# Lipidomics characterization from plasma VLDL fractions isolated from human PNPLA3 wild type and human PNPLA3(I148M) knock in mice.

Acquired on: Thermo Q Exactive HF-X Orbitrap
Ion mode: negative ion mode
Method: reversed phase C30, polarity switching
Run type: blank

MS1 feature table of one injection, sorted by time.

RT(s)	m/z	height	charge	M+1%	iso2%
384	235.9332	8.4e4	-	-	-
385	574.8192	7.9e4	-	-	-
387	229.0375	8.4e4	-	-	-
387	208.0726	7.6e4	-	-	-
389	248.7751	9.5e4	-	-	-
389	282.9429	8.7e4	-	-	-
389	514.9218	1.3e5	-	-	-
389	456.8984	1.2e5	-	-	-
389	348.8576	9.7e4	-	-	-
389	245.9891	9.5e4	-	-	-
389	272.0509	7.0e4	-	-	-
390	248.8272	1.2e5	-	-	-
390	522.9105	1.1e5	-	-	-
390	553.8815	6.2e4	-	-	-
391	472.9110	9.6e4	-	-	-
391	356.9141	9.5e4	-	-	-
392	230.0417	6.8e4	-	-	-
393	235.9332	9.3e4	-	-	-
393	242.1766	9.1e4	-	-	-
393	532.9324	9.0e4	-	-	-
394	249.2198	1.5e5	-	-	-
394	1265.9814	1.0e5	-	-	-
394	474.9079	5.9e4	-	-	-
396	794.9520	2.1e5	-	-	-
396	506.8724	1.3e5	-	-	-
396	472.9361	1.2e5	-	-	-
396	237.9308	1.1e5	-	-	-
396	326.9036	8.0e4	-	-	-
396	623.8649	7.9e4	-	-	-
396	331.9734	6.1e4	-	-	-
396	482.9581	1.8e5	-	-	-
396	552.9429	1.8e5	-	-	-
396	554.9393	1.0e5	-	-	-
396	508.8692	7.4e4	-	-	-
397	354.3022	1.6e5	-	-	-
397	584.8412	1.1e5	-	-	-
397	362.8761	9.0e4	-	-	-
398	600.9197	8.7e4	-	-	-
398	480.9612	8.1e4	-	-	-
398	519.9192	7.2e4	-	-	-
398	226.9656	6.4e4	-	-	-
398	221.1540	6.0e4	-	-	-
399	248.9368	1.9e5	-	-	-
399	458.8949	1.4e5	-	-	-
399	490.8590	1.2e5	-	-	-
399	690.7842	1.1e5	-	-	-
399	573.8915	9.9e4	-	-	-
399	1865.9414	9.9e4	-	-	-
399	314.0220	7.9e4	-	-	-
400	634.8811	1.3e5	-	-	-
400	632.8834	1.1e5	-	-	-
400	470.9135	9.3e4	-	-	-
400	566.8919	8.9e4	-	-	-
400	209.9265	7.5e4	-	-	-
400	638.8746	6.3e4	-	-	-
401	235.9192	9.5e4	-	-	-
401	607.8525	9.5e4	-	-	-
401	247.7952	8.5e4	-	-	-
401	644.8048	8.5e4	-	-	-
401	590.8336	7.2e4	-	-	-
402	303.9142	1.2e5	-	-	-
402	247.9836	1.1e5	-	-	-
402	224.9379	1.1e5	-	-	-
403	236.9296	2.1e5	-	-	-
403	642.8075	1.4e5	-	-	-
403	250.1600	1.0e5	-	-	-
403	504.8774	9.9e4	-	-	-
403	574.8173	6.8e4	-	-	-
404	508.8933	1.1e5	-	-	-
404	503.9071	8.0e4	-	-	-
404	208.0726	7.0e4	-	-	-
404	540.8581	1.8e5	-	-	-
404	239.0671	6.7e4	-	-	-
404	249.4395	6.6e4	-	-	-
404	688.9587	6.5e4	-	-	-
405	640.8106	1.8e5	-	-	-
405	311.1692	1.6e5	-	-	-
405	207.8367	1.3e5	-	-	-
405	638.8133	1.2e5	-	-	-
405	258.9165	1.1e5	-	-	-
405	224.8033	8.1e4	-	-	-
406	536.8645	1.9e5	-	-	-
406	249.1172	1.1e5	-	-	-
406	357.0908	9.4e4	-	-	-
406	376.0679	6.4e4	-	-	-
407	598.9225	7.2e4	-	-	-
407	600.8537	6.6e4	-	-	-
408	844.9487	1.0e5	-	-	-
408	472.9113	9.1e4	-	-	-
409	248.8273	1.2e5	-	-	-
409	534.9317	1.2e5	-	-	-
409	486.9525	1.1e5	-	-	-
409	1265.9820	8.2e4	-	-	-
410	550.9456	1.6e5	-	-	-
410	474.9080	7.1e4	-	-	-
411	650.8308	7.6e4	-	-	-
412	229.0084	7.3e4	-	-	-
412	590.8337	7.0e4	-	-	-
412	245.9890	9.0e4	-	-	-
412	534.8675	8.3e4	-	-	-
412	505.9040	8.1e4	-	-	-
412	471.9431	6.9e4	-	-	-
413	744.5994	1.1e5	-	-	-
413	542.8538	1.1e5	-	-	-
413	235.9333	8.9e4	-	-	-
413	243.0606	7.3e4	-	-	-
414	586.8383	1.6e5	-	-	-
414	262.9897	8.0e4	-	-	-
414	571.8939	7.8e4	-	-	-
416	484.9553	1.9e5	-	-	-
416	548.8832	1.0e5	-	-	-
416	670.8387	8.5e4	-	-	-
416	236.1058	7.2e4	-	-	-
417	598.9232	8.7e4	-	-	-
417	212.9650	6.2e4	-	-	-
417	666.8439	6.2e4	-	-	-
418	568.8931	1.6e5	-	-	-
418	226.9656	1.1e5	-	-	-
418	494.8531	1.0e5	-	-	-
418	748.6215	7.7e4	-	-	-
418	585.9098	7.6e4	-	-	-
418	371.9016	6.8e4	-	-	-
419	828.6246	8.8e4	-	-	-
419	301.5259	7.6e4	-	-	-
419	542.8297	6.0e4	-	-	-
419	532.9318	8.2e4	-	-	-
419	251.0917	6.7e4	-	-	-
420	538.8381	9.0e4	-	-	-
420	253.1454	6.5e4	-	-	-
421	384.9360	1.1e5	-	-	-
421	576.8146	7.1e4	-	-	-
421	282.9429	7.1e4	-	-	-
421	331.9732	6.9e4	-	-	-
421	686.7901	6.7e4	-	-	-
422	588.8357	1.4e5	-	-	-
422	587.9066	1.1e5	-	-	-
422	244.1141	6.5e4	-	-	-
423	466.9450	1.4e5	-	-	-
423	556.8715	1.3e5	-	-	-
423	576.8827	1.2e5	-	-	-
423	690.7841	1.0e5	-	-	-
423	540.8342	9.4e4	-	-	-
423	794.6337	6.4e4	-	-	-
424	224.9326	1.5e5	-	-	-
424	658.8205	1.4e5	-	-	-
424	371.1191	1.3e5	-	-	-
424	574.8196	8.0e4	-	-	-
425	600.9197	1.0e5	-	-	-
425	1265.9824	8.7e4	-	-	-
425	356.9140	8.2e4	-	-	-
425	205.8393	7.0e4	-	-	-
426	262.9896	9.0e4	-	-	-
426	207.8367	7.9e4	-	-	-
427	314.0219	9.9e4	-	-	-
427	1566.9630	8.0e4	-	-	-
427	500.9068	1.3e5	-	-	-
427	644.8055	9.7e4	-	-	-
427	1865.9405	9.4e4	-	-	-
427	215.8683	7.9e4	-	-	-
427	566.8933	7.4e4	-	-	-
428	249.4390	6.9e4	-	-	-
429	226.9655	9.2e4	-	-	-
429	505.9037	7.3e4	-	-	-
430	602.8541	1.3e5	-	-	-
431	571.8939	9.2e4	-	-	-
431	259.9361	8.5e4	-	-	-
431	534.8670	8.1e4	-	-	-
431	660.8179	7.1e4	-	-	-
432	249.2198	1.5e5	-	-	-
432	737.5813	1.0e5	-	-	-
432	235.9192	8.9e4	-	-	-
432	619.8704	8.3e4	-	-	-
432	794.6351	8.1e4	-	-	-
432	544.8476	8.0e4	-	-	-
432	828.6252	6.2e4	-	-	-
433	230.0416	7.0e4	-	-	-
434	610.8433	1.7e5	-	-	-
434	572.8220	9.3e4	-	-	-
435	590.8982	1.3e5	-	-	-
435	508.8692	7.8e4	-	-	-
435	335.0519	7.8e4	-	-	-
436	762.6029	1.7e5	1	63	-
436	303.9140	1.0e5	-	-	-
436	598.9227	9.8e4	-	-	-
436	247.7951	1.2e5	-	-	-
436	815.6058	8.1e4	-	-	-
437	1265.9827	9.8e4	-	-	-
437	460.8921	9.5e4	-	-	-
437	1566.9641	7.5e4	-	-	-
437	566.8928	6.5e4	-	-	-
437	221.9996	6.0e4	-	-	-
438	236.9295	1.8e5	-	-	-
438	383.0800	9.0e4	-	-	-
438	357.0908	8.9e4	-	-	-
438	715.6143	8.8e4	-	-	-
439	201.0989	1.1e5	-	-	-
440	492.8564	1.3e5	-	-	-
440	548.9487	1.0e5	-	-	-
440	505.9041	6.3e4	-	-	-
440	356.8901	6.2e4	-	-	-
441	616.8702	1.6e5	-	-	-
441	812.0355	1.5e5	-	-	-
441	540.9240	1.3e5	-	-	-
441	756.9460	8.5e4	-	-	-
441	897.0856	8.5e4	-	-	-
441	208.0726	7.7e4	-	-	-
441	534.8673	7.3e4	-	-	-
441	311.0479	6.3e4	-	-	-
442	582.9097	1.8e5	-	-	-
442	818.0678	1.8e5	1	64	109
442	828.0966	1.1e5	-	-	-
442	650.8314	8.2e4	-	-	-
442	660.8187	7.6e4	-	-	-
443	730.1807	2.0e5	1	74	-
443	799.1435	1.8e5	1	60	57
443	793.6307	1.5e5	-	-	-
443	867.1303	1.2e5	1	78	-
444	729.1794	2.1e5	-	-	-
444	652.8292	2.1e5	-	-	-
444	773.1441	1.4e5	-	-	-
444	249.1159	1.1e5	-	-	-
444	272.0509	1.0e5	-	-	-
444	242.1767	8.6e4	-	-	-
444	587.9068	7.8e4	-	-	-
444	624.8591	2.1e5	-	-	-
444	538.9268	2.1e5	-	-	-
444	224.9279	1.3e5	-	-	-
444	470.9133	1.0e5	-	-	-
444	221.8007	8.7e4	-	-	-
444	590.8333	7.0e4	-	-	-
444	203.0601	7.0e4	-	-	-
445	794.6334	1.0e5	-	-	-
445	235.9192	9.0e4	-	-	-
445	209.1540	6.5e4	-	-	-
446	310.9312	1.0e5	-	-	-
448	236.9298	2.2e5	-	-	-
449	224.9317	1.4e5	-	-	-
449	282.9430	7.9e4	-	-	-
450	262.9897	8.2e4	-	-	-
451	668.8422	1.4e5	-	-	-
451	744.5991	1.1e5	-	-	-
451	230.0416	8.1e4	-	-	-
451	480.9612	7.4e4	-	-	-
451	538.8381	7.1e4	-	-	-
451	548.8835	6.9e4	-	-	-
452	273.0340	1.7e5	-	-	-
452	249.0232	1.6e5	-	-	-
452	215.8683	1.5e5	-	-	-
452	348.8577	1.1e5	-	-	-
452	621.8684	1.1e5	-	-	-
452	205.8393	1.1e5	-	-	-
452	439.8892	8.0e4	-	-	-
452	207.8368	8.0e4	-	-	-
453	438.8080	1.0e5	-	-	-
453	748.6214	1.0e5	-	-	-
453	208.0726	8.9e4	-	-	-
453	490.8589	8.4e4	-	-	-
453	666.8439	7.9e4	-	-	-
453	396.8918	7.2e4	-	-	-
455	743.5963	2.1e5	-	-	-
455	245.9890	9.2e4	-	-	-
455	644.8049	8.6e4	-	-	-
456	1566.9657	8.4e4	-	-	-
456	1766.9519	7.1e4	-	-	-
456	229.0081	6.8e4	-	-	-
457	692.7817	1.0e5	-	-	-
457	262.0751	7.3e4	-	-	-
458	736.5865	1.1e5	-	-	-
458	250.1605	1.1e5	-	-	-
458	262.9897	9.8e4	-	-	-
459	1466.9710	9.0e4	-	-	-
460	762.6027	1.6e5	1	53	-
460	316.9486	1.3e5	-	-	-
460	209.9265	9.9e4	-	-	-
460	256.9555	1.2e5	-	-	-
460	636.8781	1.1e5	-	-	-
460	227.9819	8.8e4	-	-	-
460	794.6337	7.2e4	-	-	-
460	688.9584	6.7e4	-	-	-
461	316.0964	7.8e4	-	-	-
461	715.6144	7.7e4	-	-	-
461	246.8528	6.0e4	-	-	-
462	688.7880	1.2e5	-	-	-
462	727.6497	1.2e5	-	-	-
462	208.0726	7.4e4	-	-	-
463	248.9374	2.0e5	-	-	-
463	737.5816	9.2e4	-	-	-
463	670.8386	9.0e4	-	-	-
463	203.0600	7.1e4	-	-	-
463	920.9525	6.3e4	-	-	-
463	548.9490	6.3e4	-	-	-
464	224.9277	1.4e5	-	-	-
465	326.9036	1.3e5	-	-	-
465	1265.9838	7.6e4	-	-	-
466	249.1178	1.1e5	-	-	-
466	394.8177	6.3e4	-	-	-
468	201.0989	7.6e4	-	-	-
469	212.9790	1.3e5	-	-	-
469	586.8383	1.0e5	-	-	-
469	348.8573	9.3e4	-	-	-
469	253.1451	7.4e4	-	-	-
469	840.9467	7.2e4	-	-	-
469	232.9321	6.3e4	-	-	-
471	548.8830	9.2e4	-	-	-
471	209.1542	7.3e4	-	-	-
472	242.1766	1.0e5	-	-	-
472	356.9141	7.3e4	-	-	-
472	243.0606	6.7e4	-	-	-
473	357.9048	1.1e5	-	-	-
473	371.9017	9.3e4	-	-	-
473	1666.9595	7.1e4	-	-	-
473	335.0521	6.6e4	-	-	-
474	249.2130	1.9e5	-	-	-
474	248.8266	1.2e5	-	-	-
474	494.8530	6.9e4	-	-	-
475	236.1058	7.7e4	-	-	-
475	230.0415	7.3e4	-	-	-
476	356.8882	6.9e4	-	-	-
476	224.8034	8.4e4	-	-	-
476	632.8827	8.2e4	-	-	-
477	236.9296	2.0e5	-	-	-
477	390.8220	1.2e5	-	-	-
477	244.0555	1.0e5	-	-	-
478	224.9257	1.5e5	-	-	-
479	1865.9407	1.5e5	-	-	-
479	282.9429	7.9e4	-	-	-
479	542.8545	7.6e4	-	-	-
479	316.0965	6.5e4	-	-	-
481	737.5813	8.8e4	-	-	-
481	1666.9626	7.4e4	-	-	-
481	472.9116	6.3e4	-	-	-
483	1265.9820	1.1e5	-	-	-
483	244.1139	6.9e4	-	-	-
484	621.8676	8.2e4	-	-	-
484	590.8987	7.6e4	-	-	-
484	226.9655	7.2e4	-	-	-
484	584.8412	6.1e4	-	-	-
485	207.8368	5.9e4	-	-	-
486	249.0099	1.8e5	-	-	-
486	378.9193	1.0e5	-	-	-
486	356.9140	8.3e4	-	-	-
486	1766.9544	7.7e4	-	-	-
487	248.8304	1.2e5	-	-	-
487	371.9015	9.6e4	-	-	-
488	262.0754	8.0e4	-	-	-
489	446.9066	7.0e4	-	-	-
489	253.1450	6.6e4	-	-	-
490	249.1170	1.1e5	-	-	-
490	273.0342	1.1e5	-	-	-
490	600.9210	6.1e4	-	-	-
491	793.6305	1.0e5	-	-	-
491	571.8940	6.4e4	-	-	-
492	540.9240	7.7e4	-	-	-
492	394.8910	1.2e5	-	-	-
493	688.9582	7.7e4	-	-	-
493	335.0517	7.3e4	-	-	-
493	236.1058	6.2e4	-	-	-
494	561.8788	8.2e4	-	-	-
494	494.8527	6.3e4	-	-	-
495	250.1603	1.1e5	-	-	-
495	243.0606	8.9e4	-	-	-
495	244.1140	7.8e4	-	-	-
495	748.6217	6.6e4	-	-	-
496	262.9897	7.9e4	-	-	-
496	272.0511	7.4e4	-	-	-
497	773.6433	1.3e5	-	-	-
498	556.8705	6.2e4	-	-	-
499	314.0220	8.5e4	-	-	-
499	325.1846	1.2e5	-	-	-
499	840.9467	8.0e4	-	-	-
499	301.5257	6.8e4	-	-	-
500	756.9456	9.6e4	-	-	-
500	456.8984	6.8e4	-	-	-
501	249.1746	6.9e4	-	-	-
501	208.0727	6.9e4	-	-	-
502	744.5992	9.5e4	-	-	-
502	1666.9609	9.2e4	-	-	-
503	224.8034	7.3e4	-	-	-
504	224.9220	1.4e5	-	-	-
504	348.8572	9.5e4	-	-	-
505	299.9190	8.7e4	-	-	-
505	230.0415	7.3e4	-	-	-
506	245.9891	9.4e4	-	-	-
506	248.7753	9.0e4	-	-	-
506	500.9068	8.4e4	-	-	-
506	225.8972	1.3e5	-	-	-
506	215.8683	1.1e5	-	-	-
506	357.0906	9.6e4	-	-	-
506	273.0340	8.7e4	-	-	-
506	736.5873	7.9e4	-	-	-
509	326.9037	1.3e5	-	-	-
509	371.9016	9.0e4	-	-	-
509	540.9243	8.1e4	-	-	-
509	320.8873	7.0e4	-	-	-
510	256.9555	1.0e5	-	-	-
510	770.9607	7.4e4	-	-	-
512	466.9448	9.6e4	-	-	-
513	690.7836	6.0e4	-	-	-
514	894.0851	1.9e5	-	-	-
514	456.8983	8.8e4	-	-	-
